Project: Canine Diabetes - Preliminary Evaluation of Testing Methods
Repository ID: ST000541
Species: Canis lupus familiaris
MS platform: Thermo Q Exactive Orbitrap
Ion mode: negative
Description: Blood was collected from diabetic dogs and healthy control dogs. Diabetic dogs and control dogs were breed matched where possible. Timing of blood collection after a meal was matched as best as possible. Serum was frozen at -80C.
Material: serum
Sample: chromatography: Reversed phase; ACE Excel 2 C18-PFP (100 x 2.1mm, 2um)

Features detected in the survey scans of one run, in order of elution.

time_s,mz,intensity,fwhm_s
133,217.0294,6.1e4,6
133,97.0039,5.7e4,5
133,265.9887,5.3e4,5
133,377.1506,4.8e4,4
133,462.2404,4.6e4,3
133,126.8811,4.0e4,7
133,167.0020,4.0e4,7
133,257.9573,3.5e4,5
133,145.0366,3.3e4,3
133,218.9458,4.1e5,61
133,198.0383,1.1e5,5
133,129.0558,1.0e5,9
133,222.0442,8.2e4,4
133,88.0400,8.0e4,5
133,147.0663,6.6e4,5
133,284.0251,6.3e4,5
133,166.9243,6.3e4,27
133,202.9697,5.7e4,5
133,145.0506,4.9e4,20
133,128.0718,3.7e4,6
133,144.0667,3.5e4,3
133,260.0087,3.4e4,5
133,330.9231,3.2e4,26
134,152.0466,9.4e4,5
134,242.0282,4.5e4,5
134,172.8679,4.4e4,5
134,142.0508,3.4e4,5
134,127.0400,3.2e4,9
136,206.0490,1.6e5,6
136,219.0774,7.5e4,6
137,185.0066,2.1e5,4
137,164.8360,1.8e5,26
137,206.9885,6.6e4,3
137,158.8467,4.3e4,9
137,176.9749,3.2e4,5
137,168.8361,3.2e4,3
137,228.9963,2.7e5,5
137,139.0014,9.6e4,3
137,257.0279,8.2e4,3
137,174.9777,8.0e4,5
137,188.0022,6.8e4,4
137,305.0190,4.8e4,4
137,334.9562,4.6e4,4
137,244.9611,3.4e4,5
137,111.0198,3.2e4,10
137,250.9784,3.2e4,3
138,73.0289,3.4e5,6
138,243.0484,3.1e5,4
138,160.9179,5.8e4,256
138,181.0368,4.4e4,4
138,265.0306,3.9e4,3
139,202.9641,1.5e5,6
139,231.0452,1.3e5,5
139,175.0246,6.6e4,6
139,197.8079,6.4e4,8
139,283.0047,6.4e4,7
139,195.8108,5.6e4,8
140,276.9877,3.5e5,6
140,242.0781,2.0e5,5
140,332.0734,2.0e5,5
140,288.0837,1.9e5,4
140,246.9546,1.5e5,5
140,335.0294,1.5e5,5
140,214.0769,1.5e5,5
140,349.0815,1.4e5,4
140,163.0248,1.3e5,5
140,346.1253,1.2e5,3
140,193.0097,1.2e5,6
140,297.0566,1.0e5,5
140,283.1033,1.0e5,5
140,222.9898,9.8e4,8
140,201.0163,9.4e4,5
140,85.0289,9.1e4,13
140,261.0065,8.7e4,4
140,359.0273,7.8e4,5
140,207.0874,7.5e4,3
140,88.9001,6.8e4,3
140,417.0694,6.5e4,4
140,129.0366,6.3e4,5
140,278.0550,6.2e4,3
140,307.0128,6.2e4,3
140,222.9992,6.2e4,4
140,265.0928,6.0e4,6
140,281.0878,6.0e4,5
140,216.9934,5.9e4,6
140,192.9360,5.4e4,5
140,176.0385,5.2e4,5
140,341.0463,4.6e4,3
140,326.9953,4.5e4,4
140,355.0985,4.3e4,4
140,281.0107,3.9e4,4
140,145.0142,3.7e4,6
140,298.9696,3.5e4,8
140,160.9986,4.2e5,6
140,320.9775,1.9e5,6
140,100.9879,1.5e5,20
140,297.0094,6.9e4,5
140,89.0763,6.2e4,7
140,378.0787,4.3e4,5
140,204.0697,4.1e4,5
